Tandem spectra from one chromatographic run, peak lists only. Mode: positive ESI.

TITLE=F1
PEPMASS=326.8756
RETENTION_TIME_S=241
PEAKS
244.1293 100 | 227.1018 34 | 185.1654 25 | 197.1293 20 | 213.1610 17 | 169.1345 17 | 245.1344 13 | 211.1446 11 | 310.2123 10 | 183.1499 9
186.1683 8 | 282.2159 5 | 323.2431 5 | 292.2025 5
$$$$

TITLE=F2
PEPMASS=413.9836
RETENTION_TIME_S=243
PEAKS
410.2496 100 | 342.2014 62 | 382.2554 61 | 240.1575 47 | 393.2239 43 | 353.2280 40 | 313.6924 37 | 229.1331 26 | 239.1506 26 | 336.2045 26
368.2047 26 | 319.6907 24 | 217.1353 24 | 155.0834 23 | 254.1526 23 | 383.2580 20 | 342.7052 20 | 234.1389 20 | 313.1988 20 | 411.2560 19
226.1546 18 | 169.1340 16 | 314.1936 15 | 412.2533 15 | 263.1652 14 | 220.1427 14 | 242.1250 14 | 283.1904 14
$$$$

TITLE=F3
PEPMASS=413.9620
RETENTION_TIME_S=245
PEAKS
410.2499 100 | 382.2553 79 | 342.2030 78 | 240.1587 60 | 368.2031 41 | 313.6929 38 | 411.2549 34 | 254.1533 33 | 229.1334 32 | 353.2285 31
269.1717 28 | 239.1520 27 | 342.7047 27 | 393.2230 25 | 383.2605 25 | 226.1559 23 | 177.1193 22 | 220.1420 22 | 197.1286 21 | 285.1638 19
336.2021 19 | 257.1289 18 | 263.1393 18 | 365.2318 17 | 319.6905 16 | 328.2085 16
$$$$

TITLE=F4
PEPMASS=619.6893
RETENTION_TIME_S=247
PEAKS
393.1775 100 | 212.1034 24 | 394.1802 19 | 296.1241 19 | 376.1502 15 | 279.0978 8 | 330.1450 5
$$$$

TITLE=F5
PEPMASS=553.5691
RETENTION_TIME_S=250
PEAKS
229.1550 100 | 440.2501 46 | 212.1034 45 | 325.1872 39 | 343.1971 24 | 309.1455 17 | 211.1445 17 | 326.1707 13 | 441.2527 11 | 230.1582 11
308.1605 9 | 423.2238 8 | 536.3058 8 | 267.1340 8 | 183.1494 8 | 326.1872 6 | 422.2397 5 | 213.1060 5 | 195.0764 4 | 184.1084 4
$$$$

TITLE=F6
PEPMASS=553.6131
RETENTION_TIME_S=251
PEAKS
229.1555 100 | 440.2505 43 | 325.1873 38 | 212.1033 37 | 343.1975 23 | 211.1446 15 | 309.1454 15 | 441.2524 11 | 326.1720 11 | 230.1583 9
267.1339 8 | 308.1599 8 | 183.1497 7 | 423.2253 6 | 536.3066 6 | 307.1760 4 | 422.2384 4 | 184.1080 4 | 344.1999 4
$$$$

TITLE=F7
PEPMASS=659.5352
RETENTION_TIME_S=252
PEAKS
245.1137 100 | 489.2329 34 | 268.1658 15 | 217.1344 15 | 246.1169 13 | 490.2367 12 | 387.2390 10 | 364.1535 8 | 392.1812 8 | 560.2700 7
415.2325 7 | 276.1709 5 | 316.1652 5 | 235.1444 4 | 393.1826 4 | 631.3112 4
$$$$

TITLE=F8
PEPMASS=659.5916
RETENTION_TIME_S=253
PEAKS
245.1135 100 | 489.2335 46 | 364.1532 23 | 217.1330 21 | 246.1174 16 | 268.1665 15 | 415.2324 14 | 490.2360 12 | 300.1568 11 | 392.1819 9
407.2115 9 | 387.2381 7 | 276.1697 7 | 560.2703 7 | 346.1403 6 | 316.1629 5 | 288.1371 5 | 472.7426 5 | 604.7767 5 | 556.2726 5
654.3055 5 | 389.1992 5 | 213.1221 5 | 631.3182 4 | 451.1811 4 | 220.0938 4 | 227.1776 4 | 247.1166 4
$$$$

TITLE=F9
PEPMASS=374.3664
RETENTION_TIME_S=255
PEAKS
243.1347 100 | 245.1859 75 | 197.1285 30 | 225.1237 26 | 311.1976 25 | 198.1133 23 | 244.1356 18 | 357.2015 16 | 245.1299 16 | 201.1393 11
246.1895 11 | 288.6814 10 | 296.1667 9 | 275.1391 8 | 354.7179 7 | 226.1236 7 | 283.0746 7 | 356.2148 6
$$$$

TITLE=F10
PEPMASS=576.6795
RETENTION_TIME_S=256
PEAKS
251.1507 100 | 223.1554 71 | 211.1443 64 | 326.2074 64 | 461.2859 22 | 183.1492 21 | 252.1541 13 | 229.1548 13 | 327.2101 11 | 224.1581 10
212.1471 8 | 439.2907 8 | 462.2892 7 | 433.2924 5 | 330.1922 5 | 178.1339 5 | 324.2269 5
$$$$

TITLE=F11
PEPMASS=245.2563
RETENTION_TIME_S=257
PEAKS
154.0747 100 | 217.1341 93 | 172.1124 75 | 228.1020 24 | 243.1133 12 | 218.1387 11 | 199.1234 10 | 153.0663 9 | 173.1155 8
$$$$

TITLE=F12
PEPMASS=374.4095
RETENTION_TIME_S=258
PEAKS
243.1348 100 | 245.1864 78 | 225.1229 29 | 198.1135 24 | 311.1949 23 | 357.1993 20 | 197.1284 19 | 356.2146 15 | 244.1424 11 | 226.1263 10
199.1805 9 | 265.1892 8 | 246.1889 7 | 215.1404 7 | 312.1969 7 | 245.1289 6 | 233.1620 6 | 283.0778 5
$$$$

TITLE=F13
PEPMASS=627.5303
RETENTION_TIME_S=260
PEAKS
295.1440 100 | 267.1495 77 | 333.1757 31 | 296.1467 18 | 394.2114 15 | 268.1527 13 | 228.1340 13 | 451.2335 12 | 321.1599 12 | 522.2694 11
375.2020 11 | 494.2758 10 | 234.1091 9 | 304.1662 9 | 216.0984 9 | 423.1993 8 | 247.1452 7 | 276.1348 6 | 217.1181 6 | 177.0863 6
293.1630 6 | 347.2063 5 | 395.2113 5 | 423.2374 5 | 315.1657 5 | 480.2471 4 | 495.2765 4 | 219.1486 4
$$$$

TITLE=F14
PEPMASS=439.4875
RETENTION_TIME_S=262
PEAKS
326.2079 100 | 229.1549 76 | 211.1448 17 | 183.1502 17 | 327.2116 17 | 230.1573 12 | 195.1119 5 | 213.1246 4 | 212.1449 4 | 328.2126 4
$$$$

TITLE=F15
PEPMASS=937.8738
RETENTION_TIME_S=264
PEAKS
725.4169 100 | 726.4178 62 | 626.3495 27 | 707.4094 23 | 608.3367 22 | 213.1244 18 | 708.4059 17 | 496.3118 17 | 296.1977 15 | 395.2650 14
727.4224 13 | 527.2796 13 | 331.1604 10 | 230.1146 8 | 627.3532 8 | 312.1939 7 | 589.2759 7 | 509.2681 7 | 607.3755 7 | 624.3645 6
430.2319 6 | 709.4190 6 | 499.2901 6 | 426.2326 5 | 385.2101 5 | 709.3924 5 | 397.2433 5 | 525.2986 5
$$$$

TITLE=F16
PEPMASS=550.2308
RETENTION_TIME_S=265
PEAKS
457.7688 100 | 458.2692 57 | 391.2498 30 | 458.7710 19 | 439.2920 13 | 254.1499 12 | 391.7518 12 | 382.2439 10 | 226.1550 10 | 405.2485 9
449.2614 9 | 540.3121 8 | 287.1708 7 | 538.3344 7 | 442.2394 7 | 269.1603 7 | 244.1287 7 | 400.2524 7 | 429.2439 6 | 448.7613 6
155.0831 6 | 230.1507 6 | 311.1717 6 | 394.2055 6 | 534.2523 6 | 457.2751 6 | 503.3189 5 | 449.7583 5
$$$$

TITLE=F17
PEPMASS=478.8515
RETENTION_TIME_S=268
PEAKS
449.2138 100 | 474.2488 77 | 409.7461 66 | 235.1197 63 | 474.7508 59 | 352.1613 58 | 240.1337 54 | 423.7458 50 | 450.2171 43 | 185.1297 37
438.7323 37 | 374.2114 33 | 306.1545 31 | 424.2465 31 | 428.2488 24 | 442.2654 24 | 258.1453 24 | 352.7058 24 | 437.2465 22 | 374.7121 21
338.7119 21 | 201.1207 20 | 357.2175 20 | 263.1393 19 | 365.6985 19 | 424.7486 19 | 253.1642 18 | 261.1466 18
$$$$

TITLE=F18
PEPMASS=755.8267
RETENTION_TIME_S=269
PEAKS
440.2502 100 | 229.1550 66 | 212.1033 39 | 441.2522 22 | 527.2448 15 | 316.1505 13 | 230.1580 11 | 343.1970 8 | 413.2008 7 | 738.3639 7
423.2230 6 | 510.2177 6 | 213.1064 6 | 528.2475 6 | 442.2542 5 | 553.3332 5 | 397.1359 5
$$$$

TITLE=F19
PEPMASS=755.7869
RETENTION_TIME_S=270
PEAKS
440.2501 100 | 229.1554 45 | 212.1034 44 | 441.2535 26 | 527.2446 14 | 316.1500 12 | 343.1977 10 | 413.2020 8 | 510.2183 7 | 528.2475 7
230.1577 6 | 423.2205 6 | 738.3638 6 | 553.3323 5 | 444.2458 5 | 482.2238 4 | 244.1286 4
$$$$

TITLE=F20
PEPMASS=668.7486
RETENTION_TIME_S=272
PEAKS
229.1550 100 | 440.2497 89 | 212.1032 58 | 441.2523 25 | 230.1579 15 | 326.1711 13 | 423.2239 12 | 343.1968 12 | 201.1239 8 | 651.3322 8
442.2556 7 | 184.1090 6 | 213.1062 6 | 309.1487 4 | 229.1186 4 | 264.1332 4
$$$$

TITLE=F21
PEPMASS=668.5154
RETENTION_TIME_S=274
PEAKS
440.2485 100 | 229.1550 97 | 212.1031 54 | 441.2512 26 | 423.2237 16 | 440.2139 14 | 343.1978 14 | 230.1595 12 | 326.1711 11 | 229.1176 11
213.1054 9 | 522.7660 7 | 651.3311 7 | 588.8199 7 | 325.2191 6 | 334.6858 6 | 424.2259 6 | 371.2055 6 | 445.2305 6 | 355.2190 6
211.1451 6 | 457.2404 6 | 504.2993 5 | 309.1442 5 | 548.2834 5 | 473.2806 5 | 243.1351 5 | 531.2817 5
$$$$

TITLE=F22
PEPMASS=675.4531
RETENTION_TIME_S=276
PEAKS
277.0855 100 | 227.1034 71 | 196.0604 55 | 259.0750 51 | 633.3382 50 | 226.1560 45 | 326.1694 38 | 541.8120 37 | 542.3157 35 | 441.2326 33
585.3362 33 | 217.1333 33 | 245.1275 29 | 213.0868 28 | 185.0926 27 | 555.7811 25 | 470.2755 24 | 537.2878 22 | 389.2176 19 | 634.3423 19
371.2073 18 | 479.7512 16 | 521.2048 15 | 537.7900 14 | 556.2844 14 | 503.7366 13 | 557.3365 13 | 483.2644 13
$$$$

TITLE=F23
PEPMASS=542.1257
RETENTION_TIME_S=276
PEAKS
283.1763 100 | 228.1345 89 | 513.3394 53 | 396.2602 38 | 200.1401 35 | 251.1215 24 | 211.1076 21 | 186.1242 17 | 284.1791 16 | 203.1184 14
398.2026 13 | 343.1613 13 | 183.1138 12 | 397.2617 12 | 457.2014 12 | 231.1708 11 | 514.3407 11 | 393.2138 11 | 296.1967 9 | 359.2653 9
229.1356 9 | 511.2856 9 | 346.1792 9 | 367.1261 8 | 252.1269 8 | 368.2644 8 | 279.1151 7 | 325.1506 7
$$$$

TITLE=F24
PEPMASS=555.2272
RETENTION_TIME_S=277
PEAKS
326.2073 100 | 229.1547 38 | 327.2109 22 | 200.1396 13 | 228.1345 8 | 211.1441 5 | 325.1870 5 | 230.1583 4 | 482.2406 4 | 284.1335 4
529.2953 4
$$$$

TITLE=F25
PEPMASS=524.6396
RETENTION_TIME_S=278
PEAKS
197.1290 100 | 312.1919 62 | 310.2128 55 | 213.1601 36 | 169.1339 34 | 185.1654 18 | 198.1320 13 | 313.1954 11 | 215.1398 11 | 311.2151 10
409.2804 10 | 211.1438 8 | 425.2749 8 | 214.1629 4
$$$$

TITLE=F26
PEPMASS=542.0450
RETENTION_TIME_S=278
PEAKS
283.1764 100 | 251.1211 83 | 228.1349 58 | 513.3398 57 | 279.1159 45 | 203.1187 40 | 396.2599 40 | 346.1776 33 | 310.2118 32 | 200.1395 30
400.1960 27 | 346.6825 27 | 312.1917 23 | 197.1284 20 | 233.1278 20 | 186.1234 20 | 211.1091 20 | 284.1783 19 | 183.1135 19 | 343.1613 19
398.2020 19 | 414.2082 18 | 514.3401 18 | 231.1710 17 | 252.1232 14 | 213.1608 14 | 204.1223 14 | 511.2885 14
$$$$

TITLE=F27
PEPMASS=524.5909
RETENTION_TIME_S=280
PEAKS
197.1291 100 | 312.1920 68 | 310.2124 56 | 169.1342 48 | 213.1603 43 | 185.1655 20 | 313.1950 14 | 198.1317 12 | 311.2155 10 | 215.1397 10
425.2745 10 | 409.2799 9 | 381.2852 8 | 211.1443 7 | 261.1223 6 | 245.1293 5 | 233.1283 5 | 217.1335 5 | 296.1968 4 | 214.1642 4
$$$$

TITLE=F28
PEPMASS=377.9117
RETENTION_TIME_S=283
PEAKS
219.1491 100 | 263.1031 91 | 246.1810 91 | 235.1081 60 | 361.2070 48 | 187.1080 43 | 362.1703 42 | 247.1439 30 | 220.1525 24 | 217.0959 18
247.1857 16 | 263.1376 14 | 226.1205 14 | 228.1713 13 | 363.1718 13 | 264.1068 11 | 147.1138 10 | 229.1570 10 | 236.1121 9 | 362.2148 8
215.1022 8 | 248.1477 7 | 272.1263 7 | 191.1195 7 | 290.1866 7 | 343.1967 7 | 279.1726 6 | 216.1387 6
$$$$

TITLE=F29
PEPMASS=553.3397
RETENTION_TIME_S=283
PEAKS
326.2075 100 | 229.1545 51 | 327.2107 19 | 200.1394 13 | 228.1339 9 | 230.1562 6 | 195.1133 5
$$$$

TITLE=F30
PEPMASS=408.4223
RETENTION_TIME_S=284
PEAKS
243.1343 100 | 279.1698 57 | 166.0871 32 | 197.1288 20 | 225.1240 19 | 345.1809 19 | 232.0964 13 | 377.7108 11 | 244.1385 11 | 391.1850 10
280.1738 10 | 212.1021 9 | 390.2008 9 | 198.1125 9 | 378.2097 8 | 281.1766 8 | 402.7334 7 | 226.1245 7 | 362.2049 6 | 186.0908 6
$$$$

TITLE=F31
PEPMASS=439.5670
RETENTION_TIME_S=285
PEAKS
211.1449 100 | 183.1497 46 | 229.1550 18 | 326.2076 18 | 324.2281 16 | 212.1479 15 | 184.1525 6 | 325.2295 4
$$$$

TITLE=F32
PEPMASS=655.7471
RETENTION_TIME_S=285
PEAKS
348.1587 100 | 229.1004 36 | 407.2108 34 | 299.1347 31 | 276.1708 28 | 201.1063 27 | 211.1437 25 | 330.1478 23 | 384.2238 22 | 557.7885 22
412.2186 21 | 530.2686 21 | 556.2697 20 | 481.7417 20 | 288.1390 20 | 521.2634 18 | 326.2061 18 | 349.1607 17 | 251.1050 17 | 324.2278 16
530.7685 16 | 473.2367 15 | 538.2610 13 | 482.2444 12 | 389.2005 12 | 543.2596 12 | 233.0944 12 | 516.2670 11
$$$$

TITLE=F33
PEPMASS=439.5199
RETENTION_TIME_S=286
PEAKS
211.1448 100 | 183.1499 46 | 324.2281 18 | 326.2076 17 | 229.1551 16 | 212.1477 13 | 184.1535 4
$$$$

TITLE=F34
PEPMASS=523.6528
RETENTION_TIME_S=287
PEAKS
261.1238 100 | 233.1293 82 | 263.1395 68 | 217.1340 67 | 245.1283 60 | 408.1919 56 | 352.1981 49 | 360.1915 38 | 215.1392 34 | 211.1441 25
262.1270 18 | 299.1724 16 | 409.1956 15 | 246.1315 15 | 310.2122 13 | 264.1417 12 | 234.1328 12 | 218.1375 12 | 508.2854 12 | 361.1936 11
183.1485 10 | 156.0775 9 | 337.1886 8 | 242.1495 8 | 255.1437 7 | 460.2427 7 | 314.2067 7 | 312.1885 7
$$$$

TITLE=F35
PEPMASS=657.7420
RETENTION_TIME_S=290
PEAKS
340.1498 100 | 419.2287 58 | 318.1813 53 | 272.1600 48 | 205.0972 47 | 239.1023 37 | 401.2171 31 | 476.2481 29 | 639.3111 26 | 341.1524 25
182.0823 24 | 458.2393 22 | 448.2549 21 | 420.2311 19 | 561.9842 19 | 391.2311 18 | 215.1398 18 | 453.2349 16 | 363.1664 15 | 345.1536 14
273.1616 14 | 319.1823 13 | 435.2237 13 | 374.2065 13 | 329.1824 12 | 492.2445 11 | 640.3149 11 | 254.1503 11
$$$$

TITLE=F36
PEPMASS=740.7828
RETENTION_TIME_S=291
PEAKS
602.3021 100 | 602.8041 59 | 249.1597 47 | 503.2506 32 | 603.3055 25 | 277.1547 22 | 199.1082 20 | 593.2944 14 | 503.7566 10 | 593.7963 8
439.1833 8 | 340.1524 8 | 603.8009 8 | 658.3303 7 | 658.8429 7 | 250.1629 7 | 494.2503 7 | 682.3482 7 | 171.1119 7 | 737.4227 6
283.1438 6 | 420.7119 6 | 519.7644 6 | 657.3206 6 | 453.2366 6 | 267.1331 6 | 512.2892 6 | 278.1575 6
$$$$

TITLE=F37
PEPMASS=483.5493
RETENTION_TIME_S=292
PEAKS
215.1387 100 | 211.1448 27 | 308.1969 25 | 409.2409 25 | 391.2339 17 | 216.1434 15 | 426.2708 14 | 230.1129 11 | 183.1505 10 | 294.1844 10
309.1985 10 | 441.2509 8 | 195.1134 8 | 440.2494 8 | 316.1855 7 | 285.1597 7 | 268.1671 7 | 312.1947 7 | 474.2601 7 | 422.2408 7
345.2049 7 | 469.2133 6
$$$$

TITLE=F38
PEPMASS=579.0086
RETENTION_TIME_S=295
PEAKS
203.1219 100 | 430.2533 80 | 231.1165 64 | 544.3076 57 | 318.1099 36 | 360.1590 35 | 430.7537 33 | 487.7658 28 | 533.3044 27 | 229.1188 27
288.1381 23 | 434.2347 23 | 233.0947 22 | 544.8080 22 | 389.1832 21 | 426.2700 21 | 204.1255 21 | 260.1426 20 | 327.2034 20 | 158.1005 20
244.1311 19 | 417.1809 19 | 319.1132 18 | 261.0899 17 | 230.1503 16 | 371.1714 16 | 300.1021 16 | 243.0796 16
$$$$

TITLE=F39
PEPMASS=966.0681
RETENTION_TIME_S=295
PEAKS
751.4340 100 | 852.4805 55 | 752.4344 44 | 853.4825 31 | 650.3841 28 | 638.3497 27 | 733.4246 27 | 308.1965 25 | 522.3288 19 | 211.1445 17
947.5554 16 | 537.3018 16 | 639.3531 16 | 421.2790 15 | 755.4233 15 | 753.4386 13 | 545.2926 12 | 523.3272 12 | 409.2419 11 | 854.4874 10
632.3712 10 | 734.4265 10 | 651.3912 10 | 541.2949 10 | 620.3431 9 | 723.4423 9 | 622.3516 9 | 215.1411 9
$$$$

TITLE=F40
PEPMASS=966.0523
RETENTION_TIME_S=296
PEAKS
751.4333 100 | 852.4808 48 | 483.2864 39 | 752.4370 37 | 650.3846 31 | 853.4853 29 | 638.3489 25 | 733.4213 22 | 537.3012 18 | 554.8082 18
483.7879 17 | 308.1958 16 | 211.1443 16 | 755.4245 15 | 651.3868 14 | 854.4868 14 | 947.5566 13 | 522.3247 12 | 753.4316 11 | 523.2866 11
723.4371 10 | 444.2426 10 | 509.2656 9 | 579.6326 9 | 541.2973 9 | 578.6334 9 | 734.4245 9 | 183.1497 9
$$$$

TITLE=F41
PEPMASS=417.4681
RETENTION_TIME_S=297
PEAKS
188.0711 100 | 185.1653 71 | 205.0971 46 | 304.1646 31 | 206.1007 14 | 213.1603 12 | 159.0908 10 | 189.0747 10 | 305.1684 8 | 186.1697 8
227.1045 6 | 245.1292 5
$$$$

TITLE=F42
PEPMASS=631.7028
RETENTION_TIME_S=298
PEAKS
457.7684 100 | 235.1080 76 | 458.2704 45 | 540.3112 23 | 207.1133 22 | 514.3096 19 | 348.1918 12 | 391.2488 12 | 236.1107 12 | 458.7707 11
514.8111 11 | 483.2861 9 | 254.1495 9 | 556.3453 9 | 503.3190 7 | 391.7525 7 | 541.3155 6 | 405.2465 6 | 287.1715 6 | 483.7879 6
412.2181 6 | 311.1719 5 | 448.7646 5 | 226.1533 5 | 459.2740 5 | 515.3129 4 | 505.3069 4 | 394.2083 4
$$$$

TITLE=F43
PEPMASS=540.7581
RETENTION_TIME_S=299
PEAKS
215.1396 100 | 200.1397 52 | 457.7674 32 | 409.2445 22 | 308.1964 21 | 537.3011 21 | 228.1351 19 | 426.2700 14 | 391.2333 14 | 417.7380 12
458.2710 12 | 440.2504 11 | 312.1902 11 | 316.1863 10 | 230.1137 9 | 519.2920 9 | 183.1126 9 | 331.1638 8 | 514.8096 8 | 523.2843 8
509.3080 8 | 211.1447 8 | 365.2169 7 | 538.3056 7 | 199.1076 7 | 422.2380 7 | 313.1500 7 | 201.1441 7
$$$$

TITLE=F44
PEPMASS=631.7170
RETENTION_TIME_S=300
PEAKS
457.7685 100 | 235.1081 72 | 458.2698 50 | 540.3107 24 | 207.1142 18 | 514.3091 18 | 391.2504 14 | 458.7712 14 | 405.2479 10 | 348.1915 10
254.1513 10 | 236.1112 9 | 483.2867 9 | 514.8099 9 | 556.3455 9 | 440.7549 8 | 541.3135 8 | 540.8103 7 | 412.2171 7 | 448.7632 6
226.1541 6 | 538.3367 6 | 230.1502 6 | 311.1722 6 | 587.3379 6 | 441.0058 6 | 587.6658 6 | 400.2528 6
$$$$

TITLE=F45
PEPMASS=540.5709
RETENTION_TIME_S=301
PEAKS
215.1393 100 | 200.1401 55 | 537.3026 30 | 409.2445 25 | 211.1452 17 | 308.1965 15 | 316.1859 14 | 457.7688 13 | 391.2336 13 | 216.1428 12
312.1918 11 | 426.2711 11 | 410.2445 10 | 195.1127 10 | 458.2707 10 | 230.1141 9 | 228.1354 9 | 183.1490 9 | 519.2932 9 | 509.3051 9
325.1871 9 | 418.2413 8 | 417.7385 8 | 201.1420 8 | 326.2048 8 | 538.3049 8 | 440.2522 8 | 199.1078 6
$$$$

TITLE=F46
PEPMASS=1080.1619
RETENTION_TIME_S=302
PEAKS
852.4816 100 | 853.4834 42 | 865.4769 26 | 638.3481 23 | 639.3536 14 | 866.4797 13 | 854.4850 11 | 308.1966 9 | 636.3722 9 | 764.4325 8
620.3389 7 | 537.3021 6 | 215.1393 6 | 834.4642 6 | 765.4324 5 | 755.4254 5 | 1063.5912 5 | 848.4461 5 | 545.2971 4 | 610.3569 4
325.1870 4 | 391.2341 4 | 409.2465 4 | 1061.6028 4
$$$$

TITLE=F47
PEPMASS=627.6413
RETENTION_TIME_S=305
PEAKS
383.2288 100 | 229.1551 33 | 286.1762 30 | 384.2316 21 | 530.2964 14 | 245.1291 12 | 217.1347 8 | 399.2005 8 | 337.2242 5 | 365.2174 5
484.2875 5 | 531.2999 5 | 623.3272 4 | 230.1589 4 | 385.2335 4 | 541.3296 4
$$$$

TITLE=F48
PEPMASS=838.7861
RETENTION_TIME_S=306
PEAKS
594.3231 100 | 365.2176 69 | 595.3259 36 | 609.3389 33 | 337.2221 33 | 610.3403 22 | 230.1139 19 | 577.2954 16 | 366.2241 16 | 821.4143 13
596.3302 12 | 338.2249 12 | 741.3922 11 | 581.3442 11 | 245.1302 10 | 440.2513 9 | 512.2853 8 | 462.2693 7 | 399.2005 7 | 155.0826 6
211.1445 6 | 183.1498 6 | 252.1363 6 | 582.3500 6 | 484.2810 5 | 400.2063 5 | 302.1506 5 | 822.4227 5
$$$$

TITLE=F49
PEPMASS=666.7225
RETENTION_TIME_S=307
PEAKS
227.1032 100 | 226.1553 69 | 217.1340 57 | 259.0746 39 | 475.2009 35 | 326.1701 30 | 389.2170 23 | 585.3383 22 | 503.1946 22 | 441.2341 22
356.1271 21 | 245.1293 19 | 244.1291 17 | 245.1142 17 | 633.3385 17 | 228.1068 13 | 432.2097 13 | 446.2079 13 | 218.1387 12 | 328.1327 12
361.2231 12 | 489.2343 12 | 470.2775 12 | 195.0774 11 | 479.7553 11 | 504.1970 11 | 371.2104 11 | 516.2806 10
$$$$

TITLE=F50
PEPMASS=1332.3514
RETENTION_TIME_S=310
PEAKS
891.4067 100 | 892.4062 78 | 1267.6339 63 | 1216.5825 54 | 829.4396 51 | 226.1555 42 | 1087.5253 38 | 1268.6439 38 | 585.3358 37 | 479.7512 34
227.1015 31 | 1088.5376 30 | 714.3792 29 | 958.4995 28 | 432.7082 27 | 432.2088 26 | 728.3401 26 | 873.4039 26 | 893.4053 25 | 1089.5283 23
1218.5760 23 | 503.1928 23 | 729.3464 22 | 1217.5782 22 | 475.1972 21 | 715.3838 21 | 465.7561 20 | 604.2998 20
$$$$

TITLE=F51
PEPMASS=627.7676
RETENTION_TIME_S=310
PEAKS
383.2288 100 | 229.1551 37 | 286.1751 30 | 337.2222 25 | 365.2178 22 | 217.1326 21 | 384.2313 20 | 245.1285 19 | 484.2903 14 | 399.2029 13
530.2958 13 | 512.2857 9 | 302.1490 8 | 480.2773 8 | 252.1346 8 | 485.2971 8 | 230.1581 6 | 233.1659 6 | 531.2972 6 | 226.1539 6
268.1644 6 | 514.2870 6 | 513.2868 6 | 246.1288 5 | 385.2372 5 | 287.1812 5 | 350.1709 5 | 211.1452 5
$$$$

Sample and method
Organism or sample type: Sorangium cellulosum
Acquired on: maXis 4G
Study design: Method development for SPL-MS2, a data acquisition approach for LC-MS2 of myxobacterial extracts, compared with standard auto-MS2. Two Sorangium cellulosum strains were grown in several media, and extracts pooled from three biological replicates were measured in technical triplicate, together with medium blanks.
This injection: method: auto-MS2; extract: culture extract; strain: So ceGT47; medium: P medium
Study: Sorangium cellulosum So ce38 and So ceGT47, various media, auto-MS2 and SPL-MS2
Accession: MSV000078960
